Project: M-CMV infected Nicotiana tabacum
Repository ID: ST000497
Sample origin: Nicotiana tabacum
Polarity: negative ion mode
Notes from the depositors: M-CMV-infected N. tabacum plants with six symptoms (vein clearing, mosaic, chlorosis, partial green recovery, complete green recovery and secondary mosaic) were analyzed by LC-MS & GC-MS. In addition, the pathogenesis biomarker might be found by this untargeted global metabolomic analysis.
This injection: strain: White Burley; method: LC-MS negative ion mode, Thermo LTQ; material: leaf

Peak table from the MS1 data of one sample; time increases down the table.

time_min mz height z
4.28 463.6 7.7e2 1
4.28 252.2 6.6e2 -
4.28 833.5 6.4e2 -
4.28 338.4 5.8e2 -
4.28 507.3 5.0e2 -
4.28 618.4 2.1e3 1
4.28 278.2 6.0e2 -
4.28 638.6 5.1e2 -
4.28 534.7 5.1e2 -
4.28 656.5 4.9e2 -
4.29 399.2 2.7e3 1
4.29 286.4 6.3e2 -
4.29 335.3 5.7e2 -
4.29 673.5 4.9e2 -
4.30 541.2 8.5e2 -
4.30 684.9 6.0e2 -
4.30 657.6 5.5e2 -
4.30 364.1 5.1e2 -
4.30 529.2 4.8e2 -
4.31 250.3 2.1e3 -
4.31 356.3 8.5e2 -
4.31 282.3 6.4e2 -
4.31 556.9 5.4e2 -
4.31 385.1 4.8e2 -
4.31 430.7 4.7e2 -
4.32 349.2 1.4e3 -
4.32 324.4 1.2e3 -
4.32 441.1 6.0e2 -
4.32 632.6 6.0e2 -
4.32 388.1 5.7e2 -
4.32 286.6 5.7e2 -
4.32 700.2 5.3e2 -
4.32 484.9 5.0e2 -
4.33 715.1 1.5e3 -
4.33 487.2 7.2e2 -
4.33 643.5 5.3e2 -
4.33 535.4 5.1e2 -
4.33 559.3 4.8e2 -
4.33 513.3 1.0e3 1
4.33 322.4 5.3e2 -
4.34 382.9 1.5e3 -
4.34 470.9 9.2e2 -
4.34 660.4 8.7e2 -
4.34 849.4 6.3e2 -
4.34 364.7 5.9e2 -
4.34 585.0 5.7e2 -
4.34 578.4 4.8e2 -
4.35 357.0 1.0e3 -
4.35 440.8 5.1e2 -
4.36 445.3 1.1e3 -
4.36 253.1 1.0e3 -
4.36 687.4 1.0e3 1
4.36 856.5 9.3e2 1
4.36 386.7 5.8e2 -
4.36 246.1 4.9e2 -
4.37 144.2 2.4e3 -
4.37 665.4 4.8e2 -
4.38 371.2 1.3e3 -
4.38 836.5 8.7e2 -
4.38 831.6 2.6e3 -
4.38 282.6 9.2e2 -
4.38 655.6 5.8e2 -
4.39 658.2 3.5e3 -
4.39 367.1 2.7e3 1
4.39 434.9 2.5e3 1
4.39 703.4 1.7e3 -
4.39 392.1 1.5e3 -
4.39 532.4 1.2e3 -
4.39 399.3 1.1e3 -
4.39 449.0 9.6e2 -
4.39 719.5 9.0e2 1
4.39 393.1 8.9e2 -
4.39 515.2 7.2e2 -
4.39 693.2 6.7e2 -
4.39 429.1 5.5e2 -
4.39 570.4 5.1e2 -
4.39 569.3 5.0e2 -
4.39 894.2 4.8e2 -
4.40 681.5 3.6e3 1
4.40 521.4 1.7e3 1
4.40 341.2 9.4e2 -
4.40 431.0 7.0e2 -
4.40 668.7 6.1e2 -
4.40 851.1 6.1e2 -
4.40 656.9 5.8e2 -
4.40 898.7 5.7e2 -
4.40 662.5 5.5e2 -
4.40 706.2 5.2e2 -
4.40 426.9 5.2e2 -
4.40 685.6 5.2e2 -
4.40 624.5 5.1e2 -
4.40 611.4 5.0e2 -
4.41 671.6 2.4e3 1
4.41 669.5 1.2e3 -
4.41 409.2 1.1e3 -
4.41 817.7 6.7e2 -
4.41 642.8 5.4e2 -
4.41 565.4 5.4e2 -
4.41 506.4 5.4e2 -
4.42 825.4 3.1e3 1
